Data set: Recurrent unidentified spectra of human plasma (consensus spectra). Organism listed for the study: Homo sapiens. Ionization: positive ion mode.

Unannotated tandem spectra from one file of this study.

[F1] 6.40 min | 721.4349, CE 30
385.2443; 100% | 154.0861; 49% | 476.3081; 36% | 246.1333; 30% | 367.2333; 19% | 232.1653; 18% | 337.1968; 13% | 215.1390; 8% | 214.1549; 8% | 172.0965; 7% | 386.2473; 7% | 196.1439; 7% | 171.1124; 6% | 197.1280; 5% | 458.2964; 4% | 477.3113; 4% | 245.1496; 4% | 228.1227; 3% | 721.4335; 3%

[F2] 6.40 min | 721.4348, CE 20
721.4342; 100% | 385.2446; 64% | 476.3077; 35% | 416.2386; 14% | 306.2021; 12% | 507.3026; 11% | 459.2813; 10% | 337.1969; 10% | 215.1391; 8% | 386.2469; 6% | 550.3467; 3% | 154.0863; 2%

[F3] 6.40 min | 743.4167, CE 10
743.4163; 100%

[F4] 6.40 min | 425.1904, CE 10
425.1902; 100% | 166.0854; 32% | 416.1849; 10% | 407.1796; 9% | 120.0799; 4% | 416.6864; 4% | 407.6811; 3% | 267.1335; 3% | 167.0888; 2% | 402.1877; 2% | 342.6502; 1% | 215.1019; 1%

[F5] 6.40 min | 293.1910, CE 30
202.1073; 100% | 102.0910; 93% | 193.1383; 91% | 123.1165; 63% | 62.0597; 16% | 81.0695; 16% | 145.0492; 11% | 203.1108; 7% | 249.0421; 5% | 228.1229; 5% | 124.1198; 5% | 288.0158; 5% | 206.1462; 4% | 162.0759; 4% | 271.0125; 4% | 84.0804; 4% | 103.0943; 4% | 95.0852; 3% | 128.1067; 3%

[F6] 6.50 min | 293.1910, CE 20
193.1383; 100% | 293.1910; 40% | 123.1165; 13% | 202.1073; 11% | 102.0910; 10% | 206.1461; 4%

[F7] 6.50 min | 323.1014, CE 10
277.0955; 100% | 323.1010; 84% | 282.9047; 13% | 300.9163; 6% | 278.0988; 6%

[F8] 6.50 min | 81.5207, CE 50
56.9649; 100% | 63.9424; 20% | 67.0418; 19% | 53.0387; 18% | 54.0339; 13% | 55.0543; 4% | 51.0229; 3%

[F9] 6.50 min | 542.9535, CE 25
542.9534; 100% | 537.2778; 34% | 537.6123; 29% | 371.6845; 25% | 531.2643; 19% | 492.2561; 16% | 86.0950; 15% | 537.9465; 13% | 428.2267; 12% | 336.1658; 12% | 372.1860; 9% | 492.7575; 9% | 172.0704; 9% | 531.6047; 8% | 414.2292; 8% | 101.0695; 7% | 120.0794; 7% | 357.6870; 7% | 87.0538; 7% | 532.2678; 6% | 531.9379; 6% | 319.1390; 6% | 428.7281; 6% | 505.2733; 6% | 504.9390; 5% | 483.7433; 5% | 377.7008; 5% | 417.2200; 5% | 386.7059; 4% | 436.7402; 4% | 363.1711; 4% | 336.6671; 4% | 70.0272; 4% | 538.2801; 4% | 88.0378; 4% | 443.2482; 3%

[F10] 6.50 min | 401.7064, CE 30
86.0964; 100% | 72.0807; 37% | 132.1018; 17% | 84.0443; 13% | 102.0549; 13% | 199.0713; 9% | 181.0606; 8% | 396.2353; 7% | 227.0661; 7% | 329.1568; 6% | 283.1513; 6% | 127.0501; 6% | 240.1342; 5% | 298.1397; 5% | 328.1728; 4% | 87.0997; 4% | 88.0392; 4% | 239.1502; 3% | 183.1127; 3% | 70.0650; 3% | 112.0868; 3%

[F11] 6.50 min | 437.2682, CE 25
172.0968; 100% | 437.2681; 71% | 245.1495; 62% | 315.1968; 42% | 263.1601; 38% | 351.7232; 31% | 154.0862; 25% | 306.1916; 23% | 367.2338; 21% | 315.6985; 11% | 352.2249; 10% | 171.1128; 8% | 173.1002; 7% | 306.6934; 6% | 246.1531; 5% | 364.2390; 5% | 428.2631; 5% | 342.2023; 4% | 228.1229; 4% | 368.2372; 4% | 264.1635; 4% | 364.7309; 3% | 373.7366; 3% | 342.7178; 3%

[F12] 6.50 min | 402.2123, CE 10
402.2120; 100% | 202.1073; 2%

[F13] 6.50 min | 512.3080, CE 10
512.3080; 100%

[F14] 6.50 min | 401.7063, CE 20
86.0964; 100% | 132.1018; 27% | 72.0807; 17% | 298.1396; 9% | 240.1342; 9% | 396.2353; 7% | 227.0662; 7% | 102.0549; 6% | 326.1344; 6% | 329.1566; 6% | 172.0715; 5% | 245.0767; 5% | 87.0997; 4% | 361.1851; 4% | 328.1727; 4% | 173.0555; 4% | 199.0714; 4% | 383.3311; 3%

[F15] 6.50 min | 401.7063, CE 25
86.0964; 100% | 72.0807; 29% | 132.1018; 21% | 102.0549; 9% | 240.1341; 8% | 298.1398; 7% | 396.2354; 7% | 227.0662; 7% | 84.0444; 7% | 199.0712; 6% | 329.1565; 6% | 283.1509; 4% | 87.0997; 4% | 181.0607; 4% | 328.1726; 4% | 172.0715; 4% | 127.0501; 4%

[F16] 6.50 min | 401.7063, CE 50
72.0807; 100% | 86.0964; 88% | 84.0443; 76% | 70.0651; 55% | 112.0869; 24% | 239.1501; 22% | 115.0865; 22% | 102.0549; 20% | 181.0607; 18% | 187.1076; 16% | 88.0392; 13% | 169.1082; 9% | 197.1031; 8% | 127.0500; 8% | 69.0698; 7% | 55.0541; 7% | 70.0286; 7% | 199.0714; 7% | 56.0494; 7% | 95.0854; 6% | 185.1033; 6% | 356.2404; 6% | 132.1016; 6% | 139.0501; 5% | 127.0863; 5% | 154.0974; 5% | 113.0708; 5% | 81.0698; 5% | 152.0816; 4% | 283.1512; 4% | 266.1246; 4% | 155.0812; 4% | 183.1127; 4% | 87.0551; 4% | 227.0660; 4% | 87.0996; 4%

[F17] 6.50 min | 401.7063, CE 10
401.7061; 100% | 392.7009; 23% | 86.0958; 22% | 384.1874; 16% | 132.1013; 10% | 393.2018; 8% | 361.1845; 6% | 384.6892; 5% | 327.1535; 5% | 383.6957; 4% | 393.7016; 2% | 361.6865; 1% | 326.1344; 1% | 379.1957; 1% | 370.1902; 1% | 369.6982; 1% | 245.0770; 1% | 298.1397; 1% | 72.0806; 1%

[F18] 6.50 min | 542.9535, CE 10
542.9532; 100% | 543.2873; 86%

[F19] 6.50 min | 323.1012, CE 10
277.0958; 100% | 323.1012; 77% | 278.0993; 5% | 282.9051; 4%

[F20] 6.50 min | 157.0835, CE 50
56.9649; 100% | 74.9376; 45% | 57.9349; 16% | 72.9372; 15% | 92.9482; 12% | 55.9345; 10% | 53.9392; 8% | 70.9419; 7% | 90.9478; 4% | 97.0076; 4% | 73.9377; 4%

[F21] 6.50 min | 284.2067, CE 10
239.1488; 100% | 284.2069; 32% | 240.1522; 17% | 261.9770; 9% | 133.0857; 4% | 243.9219; 4% | 243.9664; 4% | 261.9326; 4% | 244.0493; 3%

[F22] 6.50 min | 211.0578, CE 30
211.0577; 100% | 56.9644; 88% | 84.9594; 85% | 88.9523; 55% | 70.0648; 45% | 134.0963; 37% | 113.9634; 24% | 102.9700; 23% | 131.9741; 21% | 182.0963; 18% | 86.9554; 17% | 147.9448; 17% | 106.9629; 16% | 114.9713; 15% | 165.0069; 14% | 120.9806; 14% | 134.0123; 13% | 151.0752; 12% | 146.9964; 12% | 100.9907; 11% | 116.0016; 11% | 133.0885; 11% | 86.0598; 11% | 205.9266; 11% | 180.0807; 11% | 119.0014; 11% | 195.1042; 11% | 86.0960; 11% | 97.9910; 10% | 124.9734; 10% | 141.9695; 10% | 114.0547; 9% | 165.0910; 9% | 164.0704; 9% | 186.9650; 9% | 92.0491; 9%

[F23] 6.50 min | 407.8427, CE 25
88.0385; 100% | 185.0551; 87% | 203.0657; 55% | 110.0705; 52% | 86.0956; 50% | 231.0607; 40% | 317.6561; 31% | 373.1724; 28% | 201.1228; 27% | 72.0799; 23% | 382.1778; 20% | 369.1880; 19% | 229.1177; 11% | 373.6732; 10% | 318.1579; 10% | 346.0878; 9% | 255.1448; 9% | 249.0976; 9% | 118.0855; 9% | 159.0757; 9% | 203.0812; 8% | 267.1086; 8% | 143.0444; 7% | 364.6588; 7% | 354.1289; 7% | 70.0279; 7% | 382.6790; 7% | 186.0586; 5% | 98.0227; 5% | 311.0508; 5% | 102.0541; 5% | 101.0700; 4% | 84.0435; 4% | 268.0560; 4% | 221.1028; 4% | 252.1089; 4%

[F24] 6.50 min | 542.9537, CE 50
120.0788; 100% | 86.0944; 95% | 110.0693; 83% | 84.0787; 59% | 87.0533; 58% | 129.1003; 55% | 70.0267; 47% | 84.0423; 47% | 225.0968; 36% | 88.0373; 33% | 101.0689; 31% | 296.1345; 24% | 70.0630; 20% | 172.0700; 19% | 127.0483; 19% | 209.1018; 19% | 144.0749; 17% | 286.1499; 14% | 112.0849; 13% | 177.1007; 13% | 197.1268; 12% | 176.1164; 12% | 85.0376; 12% | 197.1017; 11% | 180.1115; 11% | 98.0216; 10% | 242.1486; 10% | 147.0746; 9% | 181.1067; 9% | 531.2633; 8% | 254.1235; 8% | 157.1317; 8% | 130.0480; 8% | 403.2039; 8% | 175.1172; 8% | 179.0910; 7%

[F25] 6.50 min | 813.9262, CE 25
813.9260; 100% | 805.4137; 15% | 805.9141; 10% | 319.1381; 10% | 129.1001; 8% | 120.0785; 5% | 654.8590; 4% | 172.0696; 4% | 534.2658; 4% | 531.2632; 3% | 806.4136; 3% | 644.3458; 3% | 804.9221; 3% | 447.2329; 2% | 655.3609; 2% | 671.3252; 2% | 742.3645; 2% | 184.0700; 1% | 740.8890; 1% | 303.1769; 1% | 161.0162; 1% | 741.3935; 1% | 728.8942; 1% | 653.3145; 1% | 772.4045; 1% | 291.1445; 1% | 276.1676; 1% | 417.2184; 1% | 728.3939; 1%

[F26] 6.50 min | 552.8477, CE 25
215.1389; 100% | 552.8482; 95% | 342.2020; 75% | 306.2022; 50% | 433.2653; 34% | 154.0861; 21% | 400.2490; 12% | 343.2057; 12% | 458.2973; 9% | 197.1283; 8% | 216.1424; 8% | 367.2339; 8% | 445.7817; 7% | 172.0967; 7% | 336.7184; 7% | 434.2689; 6% | 307.2056; 5% | 400.7518; 4% | 171.1127; 3% | 446.2834; 3%

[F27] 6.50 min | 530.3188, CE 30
530.3184; 100% | 342.2015; 97% | 359.2281; 33% | 154.0848; 30% | 172.0955; 28% | 512.3077; 14% | 513.2900; 11% | 171.1114; 10% | 343.2050; 9% | 324.1912; 6% | 189.1219; 4% | 341.2171; 4% | 232.1644; 4% | 360.2314; 3%

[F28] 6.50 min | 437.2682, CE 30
172.0968; 100% | 245.1496; 46% | 154.0863; 46% | 367.2339; 31% | 263.1601; 28% | 315.1969; 23% | 306.1915; 16% | 351.7233; 10% | 437.2679; 8% | 173.1002; 7% | 171.1127; 7% | 315.6986; 6% | 184.1205; 6% | 228.1230; 6% | 214.1551; 6% | 368.2372; 5% | 197.1285; 5% | 118.0863; 5% | 306.6933; 5% | 246.1531; 4% | 196.1445; 3% | 227.1389; 3%

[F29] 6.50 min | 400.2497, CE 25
172.0968; 100% | 327.7127; 49% | 400.2500; 46% | 154.0862; 34% | 336.7176; 16% | 328.2149; 16% | 391.2443; 11% | 264.1809; 9% | 173.1002; 7% | 171.1126; 6% | 255.1757; 6% | 337.2193; 6% | 391.7456; 6% | 367.2338; 5% | 318.7074; 5% | 314.7047; 4% | 215.1391; 4% | 336.2256; 4% | 245.1497; 3%

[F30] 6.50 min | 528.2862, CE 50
129.1025; 100% | 110.0716; 66% | 86.0968; 60% | 70.0654; 58% | 84.0811; 49% | 187.1079; 37% | 74.0604; 16% | 267.1089; 13% | 102.0552; 12% | 249.0985; 11% | 223.1555; 10% | 100.0760; 10% | 84.0447; 10% | 240.1343; 9% | 251.1505; 9% | 221.1035; 9% | 200.1396; 8% | 60.0448; 8% | 130.1058; 6% | 145.0973; 6% | 155.1181; 5% | 83.0606; 5% | 187.1443; 5% | 155.0816; 5% | 439.1939; 5% | 189.0871; 5% | 368.1569; 5% | 416.2138; 5% | 136.0871; 5% | 380.1935; 4% | 411.1988; 4% | 284.1607; 4% | 56.0498; 4% | 182.1289; 4% | 178.1341; 3% | 111.0748; 3%

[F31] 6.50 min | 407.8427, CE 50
110.0707; 100% | 88.0387; 36% | 86.0958; 24% | 185.0552; 16% | 72.0802; 11% | 221.1028; 8% | 70.0281; 7% | 201.1228; 7% | 249.0978; 7% | 84.0437; 6% | 98.0230; 5% | 143.0446; 5% | 83.0598; 5% | 335.1461; 5% | 111.0740; 5% | 167.0923; 4% | 93.0441; 4% | 176.0813; 4% | 155.0922; 4% | 203.0659; 3% | 156.0762; 3% | 255.1449; 3%

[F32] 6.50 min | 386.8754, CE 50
84.0811; 100% | 90.0552; 57% | 225.1711; 35% | 86.0966; 33% | 70.0654; 28% | 129.1024; 26% | 84.0447; 24% | 112.0871; 18% | 102.0552; 14% | 70.0290; 12% | 371.2401; 12% | 147.0766; 11% | 382.2082; 10% | 157.1086; 9% | 253.1661; 9% | 183.1493; 8% | 354.2138; 7% | 242.1977; 6% | 270.1927; 6% | 60.0559; 6% | 101.0711; 6% | 141.1024; 5% | 85.0844; 5% | 211.1444; 4% | 210.1602; 4% | 140.0820; 4% | 56.0498; 4% | 226.1752; 4% | 145.0609; 3% | 173.0558; 3% | 181.0609; 3% | 243.1341; 3% | 205.0973; 3%

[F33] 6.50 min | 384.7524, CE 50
154.0862; 100% | 153.1022; 35% | 196.1444; 16% | 197.1285; 15% | 171.1127; 9% | 172.0968; 7% | 155.0895; 7% | 109.0648; 7% | 215.1390; 6% | 126.0914; 6% | 97.0648; 5% | 214.1551; 5% | 110.0964; 5% | 110.0600; 5% | 144.1019; 5% | 82.0652; 5% | 184.0733; 4% | 366.2495; 4% | 195.1605; 4% | 213.1713; 4% | 104.1070; 4% | 62.0601; 3% | 81.0699; 3%

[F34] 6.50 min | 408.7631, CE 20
408.7630; 100% | 336.7180; 51% | 400.2506; 43% | 171.1128; 40% | 399.7578; 39% | 314.7050; 29% | 172.0969; 28% | 378.2367; 17% | 400.7515; 16% | 337.2197; 15% | 154.0863; 13% | 215.1391; 13% | 345.2313; 10% | 262.1762; 8% | 378.7381; 6% | 315.2066; 6% | 306.1903; 6% | 341.2181; 4% | 188.1395; 4% | 128.0706; 3% | 401.2529; 3% | 337.7208; 3% | 391.2446; 3% | 345.7329; 3% | 232.1658; 3% | 323.2185; 2% | 336.2264; 2% | 366.9874; 2% | 393.7266; 2% | 173.1004; 2% | 306.6935; 2% | 327.7130; 2% | 197.1286; 2% | 385.2448; 2% | 342.2019; 2%

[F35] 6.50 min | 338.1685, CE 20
338.1686; 100% | 210.1215; 1%

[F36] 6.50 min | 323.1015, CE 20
277.0957; 100% | 62.9819; 8% | 278.0993; 6% | 323.1010; 3% | 86.0964; 3% | 233.0697; 3% | 251.0800; 3%

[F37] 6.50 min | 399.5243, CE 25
353.1271; 100% | 335.1165; 60% | 371.2400; 59% | 86.0966; 22% | 270.1927; 22% | 129.1024; 21% | 357.0718; 20% | 90.0552; 18% | 318.8454; 17% | 354.1302; 14% | 60.0558; 14% | 115.0503; 14% | 204.0980; 12% | 364.1506; 12% | 147.0765; 10% | 381.2246; 10% | 375.2026; 10% | 375.8453; 9% | 300.8345; 9% | 112.0871; 8% | 336.1200; 8% | 372.2433; 8% | 70.0654; 8% | 241.0019; 8% | 84.0810; 7% | 127.0504; 7% | 157.1085; 7% | 336.0062; 6% | 382.2070; 6% | 225.1709; 6% | 242.1977; 5% | 133.0610; 5% | 371.1377; 4% | 381.3153; 4% | 311.0663; 3%

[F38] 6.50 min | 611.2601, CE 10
611.2595; 100%

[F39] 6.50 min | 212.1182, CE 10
212.1181; 100% | 195.1227; 1% | 143.9968; 1% | 83.0217; 1% | 147.9896; 1%

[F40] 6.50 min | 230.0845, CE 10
230.0844; 100% | 151.0991; 3% | 140.9871; 2% | 207.0158; 1% | 207.9664; 1% | 189.0066; 1%
